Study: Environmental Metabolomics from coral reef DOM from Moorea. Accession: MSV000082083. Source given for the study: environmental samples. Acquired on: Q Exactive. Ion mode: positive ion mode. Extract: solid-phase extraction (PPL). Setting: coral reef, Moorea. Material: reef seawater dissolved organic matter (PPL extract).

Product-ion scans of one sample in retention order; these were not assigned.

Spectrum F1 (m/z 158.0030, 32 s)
78.9972 8
97.0077 42
106.9920 41
125.0026 100
130.0081 2
148.0185 3
158.0029 2

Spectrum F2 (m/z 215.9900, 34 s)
84.0811 2
85.0286 2
112.0871 1
157.0260 21
192.9775 100
210.9881 16
215.9933 4

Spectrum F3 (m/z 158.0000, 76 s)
78.9972 8
97.0077 44
98.0601 9
99.0441 3
106.9920 41
116.0707 3
120.0237 1
125.0026 100
126.0548 1
130.0078 2
140.0707 3
148.0187 3
158.0028 2

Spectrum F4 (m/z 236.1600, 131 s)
84.0809 3
86.0602 3
86.0967 4
117.0548 3
126.0552 2
147.0638 2
148.1124 2
159.0654 100
172.1125 4
174.1280 2
176.1072 3
190.1219 3
192.1013 4
200.1077 9
218.0841 5
218.1181 19
218.1532 7

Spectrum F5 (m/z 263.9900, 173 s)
91.0543 2
92.0622 1
119.0492 1
120.0571 41
176.1071 2
246.1122 4
246.1498 1
246.9616 100
263.9886 4

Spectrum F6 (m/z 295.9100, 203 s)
197.0445 2
197.9677 20
199.9656 21
278.8839 100
295.9103 5

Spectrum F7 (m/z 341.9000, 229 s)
86.0966 1
91.0543 4
103.0390 5
103.0755 1
117.0547 18
119.0493 2
169.9726 2
197.9676 67
245.9535 2
261.1129 1
307.1182 2
324.8721 100
325.1250 2
341.8989 5

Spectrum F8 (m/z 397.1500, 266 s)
84.0809 34
86.0966 79
105.0698 28
120.0809 54
129.1022 28
157.1012 32
171.1167 28
173.0964 36
199.1115 42
201.0905 37
203.1066 35
213.0913 33
215.1062 28
227.1063 36
229.1222 30
231.1010 40
245.1165 40
255.1013 35
259.0961 29
269.1172 32
273.1124 42
287.1278 44
291.1281 34
301.1078 47
315.1228 47
315.1588 31
319.1195 38
333.1347 70
347.1161 29
351.1486 46
361.1281 52
362.1246 31
365.1288 49
379.1395 67
380.1334 36
397.1454 100

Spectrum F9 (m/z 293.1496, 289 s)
84.0446 9
91.0543 16
101.0710 12
105.0699 27
112.0394 6
122.0964 20
124.0757 5
126.0551 9
130.0499 42
136.0757 6
145.1013 5
157.0974 15
158.0813 100
161.0963 5
173.0964 7
175.1081 23
176.1071 48
187.1091 6
188.1071 36
201.0906 5
205.1361 9
215.1064 6
219.1144 23
229.1212 7
230.1180 11
233.1278 11
234.1127 6
243.0439 12
245.0389 12
247.1432 15
248.1279 8
261.1232 16
261.1596 7
275.1342 11
276.1225 12
293.1479 51

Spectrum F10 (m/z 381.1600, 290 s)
86.0966 39
120.0808 24
145.1013 21
157.1015 26
161.0963 21
171.1165 24
173.0962 25
185.0962 24
187.1119 23
189.0904 21
199.1119 24
201.0914 27
211.1125 23
215.1065 28
229.1219 39
239.1071 23
241.1220 23
243.1018 29
243.1380 27
257.1168 36
271.1332 31
275.1286 29
285.1128 35
289.1130 22
289.1410 23
299.1277 33
303.1238 38
317.1393 54
321.1360 23
331.1228 26
335.1503 30
345.1340 46
349.1383 57
363.1448 64
364.1398 23
381.1580 100

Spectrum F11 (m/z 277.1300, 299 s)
87.0439 1
128.0617 7
155.0488 1
168.0566 3
182.9419 1
202.9833 5
229.9702 1
230.9782 100
258.9728 38

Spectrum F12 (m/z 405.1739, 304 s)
81.0701 4
83.0491 5
84.0810 4
86.0966 8
93.0698 5
97.0650 5
99.0443 4
105.0702 5
109.0646 6
120.0810 4
123.0807 4
135.0806 5
149.0600 4
157.1017 5
159.0810 4
163.0758 4
171.1173 4
173.0959 4
197.0963 5
211.1125 5
215.1074 4
225.1273 4
227.1077 4
253.1226 4
281.1164 4
295.1330 4
299.1300 5
313.1440 4
341.1394 7
341.1768 5
359.1484 6
369.1355 4
373.1358 6
387.1446 12
387.1888 5
405.1708 100

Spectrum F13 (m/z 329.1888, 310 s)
79.0544 34
93.0699 16
95.0494 26
97.0648 14
98.9998 14
99.0441 14
105.0697 15
107.0856 19
119.0861 16
121.0649 18
123.0801 14
125.0597 23
133.1015 14
135.0805 18
137.0600 14
139.0754 18
145.1009 16
147.0031 32
163.0756 14
165.0915 17
167.0700 13
173.0961 13
191.1069 23
203.1430 17
205.0864 16
205.1230 13
219.1015 15
221.1530 14
233.0805 14
233.1165 15
249.1491 18
251.0897 14
294.1401 16
311.1139 16
312.1487 14
329.1880 100

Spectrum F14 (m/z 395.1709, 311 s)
86.0965 38
109.0650 36
123.0805 30
145.1012 29
157.1013 35
173.0955 30
189.0907 31
199.1113 33
201.0913 34
203.1066 30
211.1116 40
213.0916 30
215.1061 37
225.1270 31
227.1071 31
229.1224 36
239.1067 29
243.1008 34
243.1385 30
253.1233 30
257.1166 44
271.0956 28
271.1325 41
285.1127 32
285.1490 35
299.1284 37
313.1438 47
317.1393 47
331.1195 35
331.1554 65
345.1360 33
359.1494 53
363.1530 52
377.1612 66
377.2883 47
395.1746 100

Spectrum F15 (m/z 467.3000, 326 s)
84.0810 43
86.0964 72
89.0598 100
95.0494 39
99.0441 31
105.0699 30
120.0810 47
123.0804 29
133.0859 60
137.0600 29
151.0754 28
159.0804 27
163.0752 35
177.1120 29
189.0917 26
195.1167 27
211.1117 29
237.1277 37
241.1226 29
251.1074 28
255.1014 28
255.1388 26
325.1431 28
343.1533 34
357.1337 30
367.1535 31
371.1496 31
385.1646 29
399.1446 26
403.1753 30
431.1709 39
435.1750 28
447.3466 42
449.1415 28
449.1875 32
450.1832 26

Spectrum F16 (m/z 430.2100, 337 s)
86.0966 36
89.0599 34
173.0962 33
189.0906 34
243.1020 42
245.1176 35
257.1175 44
261.1119 35
271.1321 47
285.1123 32
289.1078 41
289.1432 44
299.1278 42
303.1224 46
307.1173 32
317.1389 62
321.1337 41
331.1169 31
331.1547 50
335.1122 56
335.1495 57
345.1334 51
349.1278 52
349.1649 57
359.1499 33
363.1064 36
363.1449 75
367.1359 48
367.1816 32
377.1146 37
377.1620 86
381.1131 37
381.1598 42
395.1320 63
395.1705 100
413.1343 38

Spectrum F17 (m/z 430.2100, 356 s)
89.0598 35
101.0598 65
117.0546 92
173.0961 37
215.1066 37
229.1224 34
243.1016 35
243.1380 38
257.1170 44
261.1121 38
271.1330 45
274.2166 41
275.1278 57
285.1122 36
289.1069 35
289.1432 48
299.1275 43
303.1223 47
307.1171 37
317.1382 75
321.1335 46
331.1544 43
335.1118 41
335.1490 57
345.1336 57
349.1273 39
349.1646 65
353.1595 43
363.1445 86
367.1342 39
367.1781 43
377.1594 85
381.1579 73
395.1316 52
395.1746 100
413.1892 41

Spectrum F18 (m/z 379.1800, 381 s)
95.0855 2
131.0854 2
133.1013 2
135.0805 2
157.1013 3
171.1166 3
173.0974 2
175.1120 3
185.0958 2
195.1169 2
199.1108 3
203.1069 3
210.0911 4
212.1076 4
213.1271 3
227.1179 5
227.1438 2
238.0863 3
240.0875 2
241.0976 43
241.1214 3
255.1130 78
255.1363 4
269.1520 2
273.1488 3
283.1075 100
287.1299 3
297.1480 3
301.1427 4
315.1327 49
319.1546 2
329.1380 2
333.1702 3
343.1532 4
347.1559 5
361.1643 6

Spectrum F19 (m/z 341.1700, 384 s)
81.0702 60
93.0700 73
95.0491 72
97.0650 55
105.0699 80
107.0856 72
109.0648 73
119.0856 80
127.0754 64
133.1013 99
135.0805 53
137.0601 58
145.1011 66
147.0806 59
151.0752 54
157.1015 55
159.0805 53
159.1168 68
161.0963 85
165.0914 52
171.1166 56
175.1122 77
179.1066 55
185.0961 61
189.0910 70
203.1067 85
217.1224 82
231.1015 63
245.1172 81
263.1279 100
281.1448 57
291.1229 80
295.2370 53
323.1547 92
324.1515 59
341.1704 76

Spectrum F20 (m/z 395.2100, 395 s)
81.0702 23
93.0699 21
95.0494 22
99.0440 21
107.0857 20
123.0802 21
131.0858 20
133.1013 25
145.1014 21
157.1013 24
171.1169 22
173.0963 28
185.0964 20
197.0965 22
199.1121 23
203.1067 20
211.1118 25
215.1069 32
229.1222 31
243.1010 21
243.1379 29
253.1225 23
257.1167 32
271.1330 34
285.1123 22
285.1485 25
299.1278 37
313.1432 26
317.1384 34
331.1543 32
335.1486 24
345.1331 25
359.1474 25
363.1444 35
377.1592 44
395.2043 100

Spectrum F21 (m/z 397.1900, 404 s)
93.0698 70
95.0855 63
105.0699 72
107.0857 72
109.0647 67
119.0856 68
121.0649 66
123.0807 68
131.0856 64
133.1012 69
135.0804 65
145.1014 67
147.0805 70
157.1009 78
161.0963 69
163.0754 73
173.0961 68
185.0960 63
213.1266 69
227.1070 67
241.1218 82
245.1173 77
255.1391 87
259.1321 92
273.1462 84
283.1328 71
287.1277 86
301.1430 100
305.2100 93
315.1588 87
319.1538 89
333.1689 96
347.1488 75
361.1646 82
379.1768 82
380.1779 66

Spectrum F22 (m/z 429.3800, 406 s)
81.0701 8
85.0285 6
93.0698 8
95.0492 7
95.0857 12
99.0441 6
105.0699 7
107.0854 11
109.0650 8
109.1011 6
111.0805 6
119.0857 10
121.1013 8
131.0856 6
133.1012 7
135.0804 7
137.0601 6
139.0751 5
143.0856 7
145.1013 7
147.0804 6
151.0753 6
154.1594 16
157.1010 7
161.0959 9
165.0912 6
171.1170 7
173.0965 6
175.0754 7
193.0863 5
203.1066 6
245.1172 6
342.3020 10
394.1559 7
412.1680 6
429.3798 100

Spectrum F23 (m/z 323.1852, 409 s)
95.0857 26
107.0856 34
109.0648 34
119.0857 38
121.1011 28
123.0804 26
131.0855 28
133.1013 34
137.0598 68
157.1011 45
159.0805 31
159.1166 36
161.0962 32
171.1168 30
173.1320 28
175.1119 32
177.0910 32
185.0955 26
185.1328 27
189.0910 33
199.1122 36
203.1071 41
213.1279 27
217.1225 42
231.1011 39
231.1373 39
245.1168 53
249.1488 31
259.1332 31
263.1279 70
267.1588 30
287.1640 36
291.1227 43
305.1382 43
305.1742 45
323.1821 100

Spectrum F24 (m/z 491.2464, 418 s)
79.0544 11
81.0699 12
83.0493 9
93.0700 12
95.0491 12
95.0855 11
97.0648 12
99.0440 10
105.0700 10
107.0856 14
109.0647 13
109.1012 13
119.0855 15
121.0648 16
121.1013 12
123.0803 15
125.0594 9
131.0858 11
133.1011 12
135.0807 18
145.1012 9
147.0807 11
149.0959 10
151.0756 11
157.1017 10
159.0810 11
161.0962 12
163.0757 10
173.0963 12
175.1118 10
187.1120 11
197.0966 9
211.1120 8
251.1425 9
447.3437 11
491.2421 100

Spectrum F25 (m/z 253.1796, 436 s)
81.0700 14
91.0542 11
93.0699 14
95.0855 20
99.0805 21
105.0699 20
107.0856 18
109.0649 11
109.1011 18
113.0960 11
119.0856 32
121.1012 13
123.0804 21
133.0647 10
133.1012 23
135.0805 11
137.0596 12
137.0960 19
147.0803 19
147.1169 13
151.0755 18
161.0961 24
161.1324 10
175.1119 17
175.1481 16
177.1274 52
179.1070 16
179.1427 12
193.0860 17
193.1224 17
193.1587 39
207.1381 14
221.1194 24
221.1536 94
235.1321 14
253.1782 100

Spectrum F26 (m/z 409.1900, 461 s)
79.0545 62
81.0701 88
91.0544 57
93.0701 68
95.0857 78
97.0648 61
105.0699 73
107.0854 68
109.0651 79
119.0856 83
121.0651 62
121.1013 67
123.0807 55
129.0545 65
131.0857 63
133.1011 71
135.0803 78
145.1016 73
147.0805 58
149.0964 60
159.1172 56
171.1168 56
177.0910 55
187.1120 73
211.1127 60
215.1071 59
225.1287 61
257.1164 72
271.1335 74
285.1486 62
299.1278 77
313.1432 60
331.1541 100
359.1484 66
377.1600 68
391.1713 72

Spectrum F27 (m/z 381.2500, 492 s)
79.0545 12
81.0701 20
91.0541 11
93.0700 20
95.0856 20
97.0648 11
105.0700 17
107.0857 15
109.0649 12
109.1014 9
119.0856 13
121.0649 14
121.1012 15
123.0806 13
131.0858 11
133.1012 13
135.0806 9
137.0599 17
145.1013 12
147.0805 9
147.1171 14
157.1013 8
159.1169 13
161.0962 8
171.1169 8
173.0962 8
175.1122 12
177.1276 14
187.1121 11
205.1224 12
205.1586 8
253.1592 12
271.1701 11
289.1803 23
331.1551 8
381.2488 100

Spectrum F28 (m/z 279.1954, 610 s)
81.0701 11
93.0699 10
95.0856 10
105.0700 7
107.0856 14
109.1013 7
119.0855 8
121.0648 9
121.1012 11
131.0855 10
133.1012 9
135.0805 10
135.1168 11
145.1012 28
147.1169 7
149.0235 22
149.0962 13
159.1170 19
163.1118 36
173.0963 5
173.1325 6
187.1119 7
187.1482 13
189.1274 7
191.1066 16
193.1224 8
201.1638 20
205.1225 17
205.1588 33
215.1434 6
219.1413 6
219.1746 36
229.1590 15
247.1693 71
261.1851 11
279.1980 100

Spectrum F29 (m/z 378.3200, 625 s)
81.0700 1
83.0856 1
85.1014 1
91.0543 2
95.0855 2
109.1013 2
119.0492 5
119.0858 1
136.0758 63
137.0597 12
147.0441 4
179.0703 29
196.0969 38
318.2430 2
332.3027 1
360.2990 2
378.3160 100

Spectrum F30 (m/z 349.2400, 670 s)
79.0544 2
81.0700 2
93.0699 4
95.0855 3
107.0855 5
109.1012 3
119.0855 4
121.1012 8
123.0804 3
133.1012 5
135.0804 4
135.1168 2
145.1011 2
147.1168 2
149.0962 3
149.1325 2
159.1169 2
161.1325 2
163.1481 3
173.1325 2
175.1482 5
177.1274 3
177.1637 2
179.1431 4
189.1638 2
191.1069 2
191.1430 11
203.1795 4
205.1587 2
219.1745 2
261.1847 2
261.2575 3
271.2419 2
289.2522 20
299.2366 2
317.2473 100

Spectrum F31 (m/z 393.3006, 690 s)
79.0545 4
81.0701 15
91.0542 5
93.0700 14
95.0856 6
97.0646 4
97.1015 5
99.0804 4
105.0703 6
107.0705 5
107.0855 31
109.0648 7
117.0547 79
118.0580 20
119.0856 5
121.1012 11
123.0808 11
133.1013 13
135.0804 11
135.1171 12
145.1018 4
147.1178 8
149.0966 4
149.1329 6
151.1121 5
157.1014 4
159.1171 6
163.1116 4
165.0916 5
177.1280 18
179.0911 16
191.1434 4
219.1753 4
329.2497 9
361.2736 100
393.2976 65

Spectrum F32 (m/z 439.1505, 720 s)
371.1631 100
